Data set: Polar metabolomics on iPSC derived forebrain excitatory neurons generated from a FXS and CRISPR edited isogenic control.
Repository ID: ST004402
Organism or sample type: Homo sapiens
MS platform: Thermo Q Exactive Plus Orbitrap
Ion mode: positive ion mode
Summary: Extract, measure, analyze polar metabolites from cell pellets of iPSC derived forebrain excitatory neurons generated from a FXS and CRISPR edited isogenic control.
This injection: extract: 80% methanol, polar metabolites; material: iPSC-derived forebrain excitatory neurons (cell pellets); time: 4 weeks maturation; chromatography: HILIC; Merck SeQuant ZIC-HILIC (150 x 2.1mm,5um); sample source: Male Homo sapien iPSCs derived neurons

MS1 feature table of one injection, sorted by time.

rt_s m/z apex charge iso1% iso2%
190 611.189 5.1e4 - - -
190 121.105 4.1e4 - - -
190 252.159 3.8e4 - - -
190 132.121 3.4e4 - - -
191 133.097 5.1e4 - - -
193 208.154 1.7e5 - - -
193 171.186 1.4e5 - - -
193 232.154 2.9e4 - - -
194 182.048 9.4e4 - - -
194 107.049 3.5e4 - - -
196 150.128 1.4e5 - - -
196 178.109 1.1e5 - - -
196 284.197 7.0e4 - - -
196 177.077 4.7e4 - - -
196 129.139 3.9e4 - - -
197 355.063 2.8e5 1 20 -
197 428.275 8.3e4 - - -
197 98.097 5.3e4 - - -
197 314.180 4.9e4 - - -
197 187.108 4.3e4 - - -
197 132.081 4.0e4 - - -
198 80.050 1.4e5 - - -
198 203.082 6.9e4 - - -
198 232.108 5.4e4 - - -
198 245.150 4.9e4 - - -
198 222.098 3.9e4 - - -
198 184.133 3.9e4 - - -
200 186.222 1.1e5 - - -
200 488.154 5.4e4 - - -
200 254.079 4.7e4 - - -
200 197.129 3.9e4 - - -
200 182.118 3.6e4 - - -
201 250.107 5.0e5 1 15 -
201 235.119 3.9e5 1 13 -
201 97.040 9.8e4 - - -
201 213.160 8.4e4 - - -
201 124.053 8.4e4 - - -
201 188.128 7.2e4 - - -
201 220.108 5.9e4 - - -
203 228.232 1.4e5 - - -
203 208.133 9.1e4 - - -
203 247.108 6.4e4 - - -
203 96.064 4.6e4 - - -
203 101.060 4.2e4 - - -
203 175.152 4.1e4 - - -
204 178.114 1.5e5 - - -
204 196.133 1.0e5 - - -
204 196.119 5.9e4 - - -
204 195.113 4.7e4 - - -
204 259.108 4.4e4 - - -
204 105.074 4.0e4 - - -
204 199.108 4.0e4 - - -
204 193.122 3.7e4 - - -
204 165.139 3.6e4 - - -
204 225.123 3.6e4 - - -
204 124.039 3.5e4 - - -
206 172.097 3.5e5 1 10 -
206 147.076 2.4e5 - - -
206 170.092 8.5e4 - - -
206 118.082 7.9e4 - - -
206 153.066 7.3e4 - - -
206 388.342 5.1e4 - - -
206 91.095 4.9e4 - - -
207 72.081 4.9e5 - - -
207 170.118 2.0e5 - - -
207 178.129 1.4e5 - - -
207 128.107 7.1e4 - - -
207 156.981 5.9e4 - - -
207 268.129 4.7e4 - - -
207 192.088 4.5e4 - - -
207 290.165 4.3e4 - - -
207 356.156 4.1e4 - - -
209 222.149 1.2e5 - - -
209 118.091 8.3e4 - - -
209 112.076 7.1e4 - - -
209 212.104 6.7e4 - - -
209 250.093 6.4e4 - - -
209 209.128 4.8e4 - - -
209 263.096 4.4e4 - - -
209 240.123 4.1e4 - - -
210 177.139 8.0e4 - - -
210 159.076 6.5e4 - - -
210 143.154 3.9e4 - - -
210 175.090 3.5e4 - - -
210 267.195 3.1e4 - - -
210 144.077 2.8e4 - - -
210 216.118 2.5e4 - - -
211 142.123 7.4e4 - - -
211 172.170 5.1e4 - - -
211 211.144 4.7e4 - - -
211 341.128 4.3e4 - - -
213 207.018 6.4e4 - - -
213 132.081 4.6e4 - - -
214 188.092 1.0e5 - - -
214 223.144 4.4e4 - - -
214 183.088 3.9e4 - - -
216 439.328 1.4e5 1 31 -
216 118.082 8.3e4 - - -
216 253.128 7.0e4 - - -
216 200.128 6.6e4 - - -
216 92.058 5.7e4 - - -
216 149.071 4.8e4 - - -
216 164.107 4.7e4 - - -
216 82.066 4.6e4 - - -
216 137.107 4.2e4 - - -
216 199.108 4.1e4 - - -
216 152.118 3.6e4 - - -
217 129.066 1.8e5 - - -
217 210.197 1.2e5 - - -
217 155.093 6.5e4 - - -
217 124.112 5.3e4 - - -
217 215.077 4.1e4 - - -
217 201.160 3.7e4 - - -
217 146.060 3.3e4 - - -
217 182.081 3.2e4 - - -
219 179.120 9.6e4 - - -
219 197.103 5.6e4 - - -
219 201.139 3.9e4 - - -
219 232.118 3.2e4 - - -
220 178.115 1.5e5 - - -
220 207.124 3.2e4 - - -
222 178.133 7.7e4 - - -
222 234.149 4.8e4 - - -
222 221.074 3.6e4 - - -
222 222.099 3.4e4 - - -
223 72.081 4.9e5 - - -
223 87.056 2.7e5 - - -
223 178.131 1.5e5 - - -
223 206.093 1.1e5 - - -
223 144.138 4.3e4 - - -
223 104.037 4.3e4 - - -
223 96.064 4.2e4 - - -
223 137.059 4.1e4 - - -
223 196.097 4.0e4 - - -
223 197.129 3.8e4 - - -
225 89.071 8.3e4 - - -
225 212.105 7.6e4 - - -
225 132.089 5.0e4 - - -
225 181.097 4.5e4 - - -
226 252.109 2.1e5 - - -
226 93.045 1.5e5 - - -
226 251.139 3.9e4 - - -
226 85.040 3.5e4 - - -
227 134.060 4.1e5 1 10 -
227 188.164 1.2e5 - - -
227 184.133 4.6e4 - - -
227 295.202 4.2e4 - - -
227 169.142 4.1e4 - - -
227 184.108 4.1e4 - - -
227 83.086 3.8e4 - - -
227 187.144 3.8e4 - - -
229 244.154 1.3e5 - - -
229 170.073 8.8e4 - - -
229 204.124 5.6e4 - - -
229 171.138 4.7e4 - - -
229 245.150 3.9e4 - - -
230 150.112 3.0e5 - - -
230 191.029 4.4e4 - - -
230 252.025 3.4e4 - - -
232 124.076 1.9e5 - - -
232 162.103 8.2e4 - - -
232 113.091 7.9e4 - - -
232 204.088 7.4e4 - - -
232 112.112 7.0e4 - - -
232 140.071 6.4e4 - - -
232 171.078 5.4e4 - - -
233 134.060 4.9e5 1 8 7
233 127.123 2.1e5 - - -
233 180.138 1.1e5 - - -
233 178.116 8.6e4 - - -
233 178.072 5.9e4 - - -
233 87.045 3.9e4 - - -
233 326.280 3.6e4 - - -
233 153.113 3.3e4 - - -
235 196.077 6.2e4 - - -
235 289.118 6.2e4 - - -
235 129.139 5.6e4 - - -
235 157.989 4.9e4 - - -
235 102.055 4.7e4 - - -
235 163.086 3.4e4 - - -
236 271.074 9.1e4 - - -
236 130.050 6.2e4 - - -
236 121.076 6.2e4 - - -
236 212.164 3.9e4 - - -
236 150.027 3.6e4 - - -
236 168.150 3.5e4 - - -
238 172.085 8.3e4 - - -
238 229.155 6.4e4 - - -
238 214.144 6.0e4 - - -
238 175.123 4.9e4 - - -
238 206.067 4.4e4 - - -
238 262.144 4.3e4 - - -
238 176.082 3.1e4 - - -
239 149.071 5.1e4 - - -
240 470.143 2.1e5 - - -
240 155.154 1.8e5 - - -
240 139.123 1.7e5 - - -
240 85.029 1.6e5 - - -
240 126.103 1.4e5 - - -
240 209.102 1.1e5 - - -
240 234.185 1.0e5 - - -
240 217.118 9.0e4 - - -
240 124.039 8.0e4 - - -
240 353.207 6.0e4 - - -
240 169.108 5.1e4 - - -
240 200.128 4.6e4 - - -
240 178.061 4.0e4 - - -
240 159.076 4.0e4 - - -
240 192.088 3.9e4 - - -
240 182.190 3.8e4 - - -
240 111.044 3.7e4 - - -
240 142.061 3.6e4 - - -
242 139.087 1.3e5 - - -
242 94.066 1.2e5 - - -
242 191.093 9.7e4 - - -
242 214.107 9.7e4 - - -
242 212.033 9.2e4 - - -
242 343.306 4.7e4 - - -
242 550.628 4.4e4 - - -
242 183.113 4.0e4 - - -
242 261.131 3.8e4 - - -
242 176.107 3.6e4 - - -
242 239.106 2.9e4 - - -
243 232.164 7.5e4 - - -
243 226.012 4.3e4 - - -
243 278.248 4.0e4 - - -
245 173.081 8.6e4 - - -
245 129.055 5.5e4 - - -
245 302.196 3.5e4 - - -
245 168.946 3.3e4 - - -
245 89.060 2.5e4 - - -
246 233.152 9.2e4 - - -
246 139.988 9.0e4 - - -
246 231.084 4.9e4 - - -
246 159.100 4.7e4 - - -
246 185.092 4.4e4 - - -
246 208.181 4.3e4 - - -
246 141.983 3.9e4 - - -
246 252.025 3.6e4 - - -
246 208.154 3.5e4 - - -
248 118.123 1.7e5 - - -
248 85.029 1.5e5 - - -
248 240.123 3.7e4 - - -
249 215.077 4.7e4 - - -
249 189.123 4.1e4 - - -
251 232.170 7.2e4 - - -
251 256.093 7.0e4 - - -
251 296.052 3.9e4 - - -
251 272.185 3.7e4 - - -
252 236.091 3.8e4 - - -
252 164.930 3.8e4 - - -
252 134.081 2.8e4 - - -
254 162.112 2.1e5 - - -
254 85.029 1.3e5 - - -
254 118.082 8.9e4 - - -
254 158.986 4.3e4 - - -
254 237.164 3.6e4 - - -
254 184.181 2.9e4 - - -
255 156.102 1.2e5 - - -
255 166.975 6.7e4 - - -
255 368.425 4.5e4 - - -
255 184.133 3.5e4 - - -
255 180.077 3.4e4 - - -
256 74.061 2.0e5 - - -
256 269.107 6.4e4 - - -
258 206.117 7.8e4 - - -
258 234.918 4.8e4 - - -
258 169.142 4.5e4 - - -
259 186.112 4.7e5 - - -
259 110.097 6.0e4 - - -
259 125.090 5.0e4 - - -
259 124.112 3.4e4 - - -
259 212.106 3.1e4 - - -
259 206.067 3.1e4 - - -
261 268.104 4.5e5 - - -
261 137.082 2.5e5 - - -
261 257.149 1.2e5 - - -
261 165.139 6.1e4 - - -
261 191.085 4.2e4 - - -
261 82.066 4.1e4 - - -
261 197.129 4.1e4 - - -
262 244.118 5.2e4 - - -
262 104.037 4.4e4 - - -
262 194.129 3.9e4 - - -
264 244.098 1.7e5 - - -
264 123.092 7.1e4 - - -
264 168.102 6.6e4 - - -
264 108.056 5.5e4 - - -
264 206.154 4.9e4 - - -
264 156.138 4.4e4 - - -
264 264.196 4.2e4 - - -
265 111.092 4.3e5 - - -
265 128.071 4.0e5 - - -
265 113.071 3.3e5 - - -
265 163.098 2.4e5 - - -
265 85.077 2.1e5 - - -
265 150.077 1.5e5 - - -
265 179.093 1.4e5 - - -
265 150.103 1.4e5 - - -
265 193.108 1.0e5 - - -
265 108.081 1.0e5 - - -
265 118.082 8.9e4 - - -
265 212.084 5.5e4 - - -
265 73.085 4.7e4 - - -
265 283.165 4.7e4 - - -
265 187.116 4.5e4 - - -
265 208.097 4.5e4 - - -
265 163.075 4.4e4 - - -
265 135.092 2.9e4 - - -
267 88.022 3.9e5 - - -
267 191.049 1.8e5 - - -
267 138.103 1.2e5 - - -
267 87.092 1.2e5 - - -
267 164.093 1.1e5 - - -
267 158.081 9.8e4 - - -
267 177.077 7.6e4 - - -
267 172.112 6.8e4 - - -
267 238.180 3.9e4 - - -
267 178.036 3.8e4 - - -
267 144.113 3.6e4 - - -
267 335.158 3.1e4 - - -
268 180.102 3.4e5 - - -
268 144.927 1.1e5 - - -
268 222.085 7.8e4 - - -
268 84.056 6.9e4 - - -
268 83.086 5.0e4 - - -
268 178.072 4.6e4 - - -
268 85.040 4.6e4 - - -
268 121.105 4.2e4 - - -
268 278.248 4.1e4 - - -
268 193.122 3.9e4 - - -
269 200.082 1.3e5 - - -
269 164.067 8.7e4 - - -
269 183.077 6.8e4 - - -
269 132.121 3.5e4 - - -
271 258.134 8.4e4 - - -
271 152.107 4.4e4 - - -
271 149.060 4.0e4 - - -
271 199.108 3.6e4 - - -
272 154.086 3.9e5 - - -
272 182.081 1.5e5 - - -
272 421.173 6.0e4 - - -
272 165.102 5.6e4 - - -
272 160.035 4.9e4 - - -
272 388.342 4.3e4 - - -
272 176.107 4.1e4 - - -
272 111.044 4.1e4 - - -
272 221.074 3.2e4 - - -
274 131.118 5.0e5 - - -
274 126.066 3.7e5 - - -
274 114.128 1.1e5 - - -
274 100.051 8.1e4 - - -
274 216.124 5.8e4 - - -
274 304.074 5.8e4 - - -
274 157.989 5.5e4 - - -
274 96.064 5.4e4 - - -
274 254.175 5.1e4 - - -
274 179.119 4.9e4 - - -
274 201.160 4.5e4 - - -
274 181.097 4.4e4 - - -
274 215.077 3.4e4 - - -
275 134.118 3.1e5 - - -
275 305.124 2.4e5 1 17 -
275 200.083 1.9e5 - - -
275 160.097 1.8e5 - - -
275 405.199 1.0e5 - - -
275 200.100 9.8e4 - - -
275 221.116 9.5e4 - - -
275 151.087 8.4e4 - - -
275 99.067 7.4e4 - - -
275 201.089 7.4e4 - - -
275 103.087 6.8e4 - - -
275 102.067 6.8e4 - - -
275 112.040 5.0e4 - - -
275 185.128 4.6e4 - - -
275 240.171 3.9e4 - - -
275 70.065 3.7e4 - - -
277 90.055 2.4e5 - - -
277 264.082 1.7e5 - - -
277 194.067 8.7e4 - - -
277 104.111 7.0e4 - - -
277 98.097 5.8e4 - - -
277 125.038 5.2e4 - - -
277 102.055 5.0e4 - - -
277 140.107 5.0e4 - - -
277 267.195 3.6e4 - - -
278 184.097 4.6e5 1 10 -
278 258.074 9.5e4 - - -
278 126.055 8.4e4 - - -
278 238.144 6.2e4 - - -
278 475.169 6.1e4 - - -
278 264.196 4.1e4 - - -
278 171.076 4.0e4 - - -
280 118.091 9.6e4 - - -
280 100.040 6.1e4 - - -
280 192.088 5.0e4 - - -
280 141.983 4.2e4 - - -
281 227.085 1.0e5 - - -
281 328.139 9.8e4 - - -
281 131.082 6.7e4 - - -
